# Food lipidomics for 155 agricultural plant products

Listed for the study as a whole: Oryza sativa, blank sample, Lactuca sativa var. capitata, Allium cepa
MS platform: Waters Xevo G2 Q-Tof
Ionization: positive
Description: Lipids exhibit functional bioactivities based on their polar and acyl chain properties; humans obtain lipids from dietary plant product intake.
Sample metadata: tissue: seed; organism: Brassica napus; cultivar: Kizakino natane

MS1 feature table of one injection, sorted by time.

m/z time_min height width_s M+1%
972.856 8.22 7.3e3 10 56
794.720 8.22 3.4e3 13 -
896.767 8.25 3.9e6 8 65
937.793 8.25 1.1e5 10 66
897.657 8.25 5.6e4 8 -
987.637 8.25 8.1e3 8 49
1012.854 8.25 6.3e3 10 55
924.800 8.25 5.8e3 8 -
985.636 8.25 5.5e3 8 -
1026.868 8.25 3.5e3 8 70
896.458 8.25 2.9e3 12 -
897.237 8.25 2.0e3 6 -
976.884 8.28 2.5e4 8 61
910.782 8.28 5.6e3 10 -
966.808 8.28 2.9e3 10 -
952.813 8.28 2.3e3 10 -
832.740 8.28 1.9e3 15 -
858.750 8.32 2.9e4 8 55
820.736 8.32 1.9e4 12 51
901.726 8.32 7.6e3 12 68
917.701 8.32 2.6e3 10 69
884.766 8.36 4.3e4 10 61
1002.903 8.36 9.6e3 12 67
947.840 8.36 4.9e3 14 -
782.726 8.36 2.9e3 16 -
846.751 8.39 1.4e5 12 61
922.781 8.39 5.3e4 8 67
887.780 8.39 1.2e4 15 43
963.814 8.39 3.9e3 6 48
970.839 8.39 2.7e3 16 -
1001.882 8.39 1.9e3 8 -
808.733 8.42 3.5e3 8 65
147.931 8.42 2.3e3 78 -
910.783 8.45 7.0e3 8 -
878.724 8.45 5.0e3 6 -
872.766 8.48 1.6e6 8 58
913.792 8.48 6.5e4 8 62
874.623 8.48 3.4e3 10 -
988.847 8.48 3.2e3 8 -
834.753 8.48 2.8e3 16 -
963.638 8.48 2.2e3 8 -
943.816 8.48 1.9e3 14 -
974.867 8.52 7.2e3 10 51
881.779 8.52 1.9e3 12 -
898.927 8.56 3.6e4 12 -
899.030 8.56 8.4e3 8 29
1014.867 8.56 6.2e3 8 75
898.783 8.59 4.9e6 10 70
939.810 8.59 1.3e5 10 63
901.139 8.59 7.7e4 8 -
900.661 8.59 5.4e4 6 -
899.925 8.59 5.2e4 12 -
899.878 8.59 2.3e4 8 -
987.653 8.59 6.5e3 8 70
1028.885 8.59 4.7e3 10 59
990.657 8.59 3.4e3 10 -
899.257 8.59 2.3e3 10 61
904.746 8.59 2.2e3 14 -
968.825 8.62 2.4e3 14 75
860.768 8.66 3.1e4 8 61
1004.919 8.66 7.4e3 12 86
972.833 8.66 2.2e3 16 -
919.729 8.66 2.1e3 16 -
924.799 8.69 1.8e5 8 63
886.783 8.69 5.9e4 10 63
822.752 8.69 1.5e4 10 -
965.827 8.69 9.7e3 8 -
998.877 8.69 2.8e3 8 -
972.856 8.72 6.4e3 10 43
391.281 8.72 5.2e3 14 -
848.768 8.76 3.1e5 8 58
889.796 8.76 2.1e4 10 54
810.753 8.76 2.9e3 13 -
915.810 8.80 7.5e4 9 64
874.680 8.80 3.0e4 9 -
875.664 8.80 2.3e4 14 -
912.800 8.80 2.2e4 9 68
874.784 8.83 2.3e6 9 58
876.012 8.83 2.0e3 10 -
900.333 8.87 4.8e3 12 -
900.801 8.90 5.3e6 10 74
941.826 8.90 1.3e5 10 63
903.159 8.90 9.6e4 8 -
902.917 8.90 9.5e4 8 -
901.686 8.90 8.5e4 8 -
902.678 8.90 7.1e4 6 -
901.944 8.90 6.3e4 8 -
904.147 8.90 4.7e4 8 -
903.659 8.90 2.4e4 6 -
1016.885 8.90 7.2e3 10 72
991.673 8.90 6.9e3 10 -
1030.902 8.90 4.3e3 10 93
883.772 8.90 4.0e3 12 -
601.517 8.90 3.5e3 8 -
901.268 8.90 2.8e3 6 53
836.769 8.90 1.9e3 12 -
901.900 8.93 2.4e4 12 -
900.506 8.93 8.3e3 12 -
901.363 8.93 5.7e3 14 -
989.674 8.93 5.3e3 10 86
